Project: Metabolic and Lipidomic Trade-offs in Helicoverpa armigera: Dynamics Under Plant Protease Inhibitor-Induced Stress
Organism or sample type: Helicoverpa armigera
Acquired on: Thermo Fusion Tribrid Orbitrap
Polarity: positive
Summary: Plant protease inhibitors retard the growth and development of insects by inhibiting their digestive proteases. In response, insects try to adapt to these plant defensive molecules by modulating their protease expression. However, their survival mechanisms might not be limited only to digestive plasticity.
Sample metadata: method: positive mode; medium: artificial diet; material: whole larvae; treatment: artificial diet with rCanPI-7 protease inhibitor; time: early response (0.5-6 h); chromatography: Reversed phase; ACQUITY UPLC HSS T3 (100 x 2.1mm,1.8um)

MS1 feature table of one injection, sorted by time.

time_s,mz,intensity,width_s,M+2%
304,424.277,2.1e5,11,-
304,647.447,1.4e5,18,-
304,542.318,1.3e5,22,-
304,483.271,1.0e5,13,-
304,719.517,8.9e4,16,-
304,543.329,7.8e4,7,-
304,627.419,6.1e4,26,-
304,650.436,6.1e4,18,-
304,402.295,5.8e4,11,-
304,339.152,4.7e4,18,-
306,832.505,7.4e4,22,-
306,622.464,7.0e4,68,-
306,492.264,6.2e4,9,-
306,343.220,5.3e4,18,-
306,978.622,5.2e4,40,-
306,850.516,4.9e4,22,-
306,614.444,4.9e4,33,-
308,667.412,9.3e4,20,-
308,484.302,6.1e4,11,-
308,269.225,4.7e4,16,-
310,326.303,7.7e5,13,-
310,372.345,7.7e5,15,-
310,631.451,2.0e5,33,-
310,348.285,1.5e5,16,-
310,643.415,9.0e4,26,-
310,524.349,7.8e4,11,-
310,651.417,6.8e4,24,-
310,394.326,6.6e4,16,-
312,614.337,4.7e5,11,-
312,356.350,3.0e5,15,-
312,504.303,2.7e5,15,-
312,540.444,2.5e5,35,-
312,562.323,1.6e5,13,-
312,702.532,1.5e5,130,-
312,526.284,1.5e5,16,-
312,672.522,1.4e5,133,-
312,661.425,1.3e5,27,-
312,682.324,1.1e5,11,-
312,381.167,7.0e4,27,-
312,750.311,6.7e4,13,-
312,594.272,6.3e4,13,-
312,577.363,5.6e4,29,-
312,464.311,4.8e4,13,-
313,454.386,6.3e5,16,-
313,617.341,5.0e5,9,-
313,669.355,1.1e5,11,-
313,623.423,7.9e4,7,-
313,524.391,6.6e4,16,-
313,563.262,6.0e4,16,-
315,790.584,8.7e4,142,-
315,624.443,5.5e4,11,-
315,747.561,4.8e4,112,-
317,496.418,2.6e5,29,-
317,428.313,2.1e5,13,-
317,386.360,1.2e5,13,-
317,676.450,9.1e4,22,-
317,472.277,4.6e4,9,-
321,541.364,1.2e6,15,5
321,411.301,4.9e5,13,4
321,452.392,2.1e5,27,-
321,472.433,1.4e5,15,-
321,374.360,1.3e5,22,-
321,585.401,4.8e4,11,-
322,579.319,1.9e5,13,11
322,416.371,8.8e4,18,-
322,340.355,4.5e4,20,-
324,472.397,1.2e5,16,-
324,395.240,5.7e4,22,-
326,335.253,1.8e5,24,-
326,565.310,1.1e5,22,-
326,508.336,7.8e4,38,-
326,370.402,5.5e4,13,-
326,484.433,4.7e4,15,-
328,376.316,2.0e5,20,-
328,408.366,1.5e5,18,-
328,314.303,5.8e4,13,-
328,355.338,5.2e4,22,-
330,442.386,2.5e5,20,-
330,419.274,2.1e5,13,-
330,643.289,7.3e4,9,-
330,391.339,5.7e4,35,-
330,435.248,4.5e4,9,-
332,621.307,2.4e5,13,-
332,455.310,1.9e5,11,-
332,681.393,5.5e4,9,-
333,683.539,7.2e5,15,8
333,354.334,2.0e5,22,-
333,336.324,1.6e5,16,-
333,551.208,9.4e4,18,-
333,638.333,7.1e4,15,-
333,492.881,6.2e4,53,-
333,686.570,5.4e4,13,-
333,676.437,4.7e4,9,-
335,415.234,2.4e5,26,-
335,450.389,2.0e5,13,-
335,483.221,1.8e5,22,-
335,745.510,1.5e5,11,-
335,369.238,1.5e5,22,-
335,716.469,7.6e4,11,-
335,505.203,6.5e4,18,-
339,709.555,4.2e5,13,11
339,331.282,3.8e5,20,-
339,468.365,6.9e4,16,-
339,348.309,5.5e4,16,-
341,313.272,1.1e6,18,-
341,394.329,5.6e5,16,-
341,299.256,1.6e5,16,-
341,357.297,1.3e5,28,-
341,339.287,9.8e4,46,-
341,386.324,9.3e4,16,-
341,735.570,8.9e4,26,-
341,771.525,6.0e4,13,-
341,509.237,5.5e4,28,-
341,490.347,5.2e4,16,-
343,295.261,6.8e5,15,-
343,263.235,4.5e5,15,-
343,281.246,2.2e5,15,-
343,341.303,9.7e4,15,-
343,275.199,4.9e4,18,-
344,560.427,4.9e5,9,-
344,225.147,1.7e5,13,-
344,419.328,1.1e5,13,-
344,330.298,1.1e5,15,-
344,515.370,8.2e4,13,-
344,546.412,7.4e4,9,-
344,355.261,6.2e4,15,-
344,354.298,6.0e4,18,-
344,357.276,5.6e4,13,-
344,532.372,4.7e4,9,-
344,369.276,4.7e4,13,-
344,358.329,4.6e4,15,-
346,445.365,2.0e5,11,-
346,425.339,1.8e5,13,-
346,373.307,1.3e5,15,-
346,554.438,1.3e5,13,-
346,485.357,1.0e5,15,-
346,834.581,9.3e4,26,-
346,353.339,6.8e4,22,-
346,497.359,5.2e4,11,-
346,409.344,5.0e4,11,-
346,343.261,4.9e4,11,-
346,848.560,4.5e4,48,-
348,641.478,9.7e5,37,3
348,559.333,2.3e5,17,-
348,723.548,2.2e5,17,-
348,467.276,2.1e5,16,-
348,319.188,1.5e5,18,-
348,538.382,1.3e5,15,-
348,593.475,8.7e4,35,-
348,806.548,6.6e4,44,-
348,542.402,5.7e4,15,-
348,284.868,5.2e4,77,-
350,421.251,4.1e5,20,-
350,553.325,3.7e5,15,-
350,559.407,2.9e5,17,-
350,416.311,1.7e5,18,-
350,489.258,1.6e5,16,-
350,438.293,6.8e4,22,-
350,611.424,6.5e4,34,-
350,455.166,6.4e4,22,-
350,333.165,6.2e4,39,-
352,546.350,2.8e5,13,-
352,745.530,1.8e5,13,-
352,542.318,1.3e5,24,-
352,441.250,1.1e5,15,-
352,834.521,1.0e5,34,-
352,606.469,7.1e4,46,-
352,719.515,6.3e4,15,-
352,476.407,5.3e4,9,-
352,645.466,5.0e4,22,-
352,1195.642,4.7e4,17,-
353,544.334,1.0e5,22,-
353,308.293,9.9e4,11,-
353,667.486,8.7e4,13,-
353,643.414,7.4e4,11,-
353,347.313,6.2e4,61,-
353,591.141,5.5e4,32,-
353,530.402,5.3e4,9,-
353,353.281,5.2e4,13,-
353,647.446,5.2e4,28,-
353,743.556,5.1e4,9,-
353,770.492,5.0e4,32,-
353,1195.976,4.6e4,24,-
355,645.430,1.1e6,18,5
355,629.435,8.8e5,34,-
355,483.380,8.3e5,15,-
355,273.219,8.0e5,15,-
355,1023.756,4.0e5,11,32
355,325.287,3.8e5,11,-
355,447.266,3.6e5,15,-
355,257.225,3.1e5,13,-
355,337.287,2.9e5,15,-
355,271.240,2.7e5,13,-
355,465.370,2.7e5,13,-
355,295.225,2.5e5,50,-
355,393.349,2.4e5,11,-
355,591.360,2.4e5,15,-
355,341.282,2.4e5,11,-
355,395.365,2.1e5,13,-
355,355.297,2.1e5,15,-
355,255.209,1.9e5,15,-
355,283.240,1.8e5,15,-
355,269.225,1.7e5,15,-
355,395.253,1.7e5,15,-
355,1189.969,1.6e5,18,-
355,832.566,1.6e5,48,-
355,411.360,1.5e5,15,-
355,367.297,1.5e5,11,-
355,327.302,1.4e5,13,-
355,365.318,1.4e5,15,-
355,297.256,1.4e5,13,-
355,295.240,1.4e5,15,-
355,589.443,1.4e5,43,-
355,323.271,1.3e5,15,-
355,1190.641,1.3e5,17,-
355,341.318,1.3e5,13,-
355,281.224,1.3e5,11,-
355,349.287,1.2e5,15,-
355,301.251,1.1e5,13,-
355,313.250,1.1e5,15,-
355,287.235,1.1e5,15,-
355,327.266,1.1e5,13,-
355,309.256,1.1e5,13,-
355,353.318,1.1e5,13,-
355,299.235,1.0e5,15,-
355,229.194,1.0e5,11,-
355,275.235,9.8e4,15,-
355,661.404,9.3e4,15,-
355,267.209,9.0e4,13,-
355,743.514,8.5e4,18,-
355,315.266,8.5e4,13,-
355,656.494,8.2e4,11,-
355,367.355,8.0e4,13,-
355,343.297,7.7e4,15,-
355,329.282,7.6e4,15,-
355,560.439,7.5e4,13,-
355,245.225,7.5e4,28,-
355,1037.735,7.2e4,7,-
355,523.154,7.2e4,13,-
355,231.209,7.2e4,24,-
355,285.219,7.0e4,13,-
355,261.219,6.8e4,17,-
355,243.209,6.6e4,13,-
355,1184.301,6.3e4,19,-
355,259.240,6.2e4,11,-
355,804.600,6.1e4,113,-
355,335.271,5.8e4,9,-
355,259.204,5.6e4,20,-
355,227.178,5.6e4,9,-
355,313.287,5.5e4,11,-
355,835.584,5.4e4,35,-
355,285.256,5.4e4,15,-
355,736.574,5.3e4,24,-
355,359.292,5.2e4,15,-
355,363.302,5.1e4,11,-
355,458.397,5.0e4,13,-
355,611.485,4.7e4,34,-
355,298.272,4.6e4,28,-
355,874.781,4.6e4,43,-
355,784.543,4.5e4,24,-
357,466.326,9.1e5,11,-
357,546.448,5.7e5,28,8
357,488.308,2.3e5,11,-
357,559.443,2.0e5,13,-
357,423.346,1.1e5,11,-
357,716.548,1.0e5,143,-
357,311.271,8.7e4,11,-
357,921.484,8.7e4,23,-
357,532.433,8.3e4,26,-
357,339.302,7.7e4,13,-
357,634.470,6.7e4,35,-
357,852.531,6.5e4,18,-
357,489.354,5.5e4,34,-
357,835.524,5.5e4,32,-
357,804.548,5.1e4,32,-
357,423.338,5.0e4,13,-
357,623.449,4.9e4,13,-
357,424.379,4.7e4,9,-
359,549.315,1.6e5,17,-
359,510.290,5.4e4,17,-
359,534.413,5.1e4,15,-
361,544.360,6.2e5,17,5
361,527.333,4.0e5,17,-
361,685.511,2.0e5,21,-
361,1190.305,1.5e5,20,28
361,667.412,1.3e5,26,-
361,1184.636,1.1e5,13,-
361,607.453,1.1e5,43,-
361,854.548,6.3e4,32,-
361,1191.962,5.4e4,19,-
361,1189.633,4.5e4,20,-
363,705.537,9.0e4,30,-
363,725.504,6.5e4,23,-
363,609.469,5.7e4,39,-
363,625.361,5.4e4,17,-
365,562.479,7.2e5,15,-
365,468.342,2.8e5,17,-
365,1008.653,1.5e5,13,22
366,408.306,6.1e5,15,-
366,701.506,1.2e5,21,-
366,1030.635,9.5e4,11,-
366,424.280,7.7e4,13,-
366,490.324,5.1e4,13,-
366,652.494,4.8e4,17,-
366,266.171,4.8e4,11,-
366,678.490,4.5e4,34,-
368,730.484,3.3e5,11,12
368,626.497,2.0e5,34,-
368,510.389,9.2e4,11,-
368,492.342,6.7e4,11,-
368,342.298,4.6e4,13,-
368,683.525,4.6e4,28,-
368,296.228,4.4e4,50,-
370,631.452,2.0e5,37,-
370,538.383,1.6e5,13,-
370,651.417,1.5e5,34,-
370,735.440,1.2e5,11,-
370,628.511,7.7e4,28,-
372,633.467,1.6e5,37,-
372,790.555,1.0e5,24,-
372,652.511,9.4e4,19,-
372,661.461,8.5e4,24,-
372,656.507,8.4e4,24,-
372,668.506,5.3e4,35,-
372,651.490,4.8e4,35,-
374,721.532,1.7e5,15,-
374,575.464,5.9e4,43,-
374,615.457,5.2e4,24,-
374,395.349,5.0e4,11,-
378,398.433,5.7e4,13,-
380,836.536,3.5e5,26,16
380,372.345,1.5e5,15,-
380,394.327,1.1e5,13,-
380,635.422,6.9e4,28,-
380,409.413,6.5e4,17,-
380,635.483,6.1e4,22,-
382,411.306,7.3e4,18,-
382,442.423,6.9e4,26,-
382,546.412,6.4e4,13,-
383,421.344,8.0e5,11,5
383,539.346,8.0e5,15,-
383,439.354,3.5e5,13,-
383,517.364,2.1e5,13,-
383,387.301,8.9e4,11,-
383,310.308,8.6e4,15,-
383,551.367,7.6e4,11,-
383,412.282,5.4e4,13,-
383,409.344,5.0e4,13,-
387,544.433,2.8e5,13,-
387,409.290,2.7e5,16,-
387,455.331,2.1e5,11,-
387,537.331,2.1e5,15,-
387,543.412,1.8e5,15,-
387,518.311,1.1e5,15,-
387,424.280,1.0e5,11,-
387,362.301,5.5e4,9,-
387,395.274,5.2e4,15,-
387,266.171,5.1e4,13,-
387,555.319,4.4e4,13,-
389,408.306,3.9e5,11,-
389,381.167,2.0e5,18,-
389,453.327,1.5e5,11,-
389,430.361,1.3e5,13,-
389,431.382,1.2e5,13,-
389,686.460,6.5e4,13,-
389,367.279,5.5e4,13,-
389,430.329,4.9e4,13,-
394,537.388,3.8e5,11,6
394,830.549,2.8e5,22,-
394,559.444,7.3e4,9,-
394,553.362,6.8e4,11,-
394,560.464,6.0e4,9,-
396,543.379,7.3e5,13,6
396,328.319,2.6e5,14,-
396,413.317,2.6e5,13,-
396,581.335,2.1e5,13,-
396,325.308,1.5e5,18,-
396,424.894,6.5e4,72,-
396,525.369,5.8e4,24,-
396,350.301,5.7e4,13,-
396,492.881,5.3e4,38,-
396,383.397,4.5e4,9,-
398,486.355,7.5e4,14,-
398,637.302,6.8e4,13,-
398,566.885,6.7e4,68,-
398,654.328,5.9e4,13,-
398,556.856,4.7e4,66,-
400,351.323,7.7e4,16,-
400,634.872,4.6e4,59,-
401,293.246,6.2e4,27,-
405,565.290,6.4e4,20,-
407,647.254,1.5e5,15,-
407,572.391,8.8e4,15,-
407,571.371,7.5e4,24,-
407,429.402,5.4e4,38,-
407,715.241,5.4e4,22,-
409,579.267,1.2e5,20,-
409,685.461,9.6e4,31,-
409,381.334,6.9e4,22,-
409,636.516,6.3e4,33,-
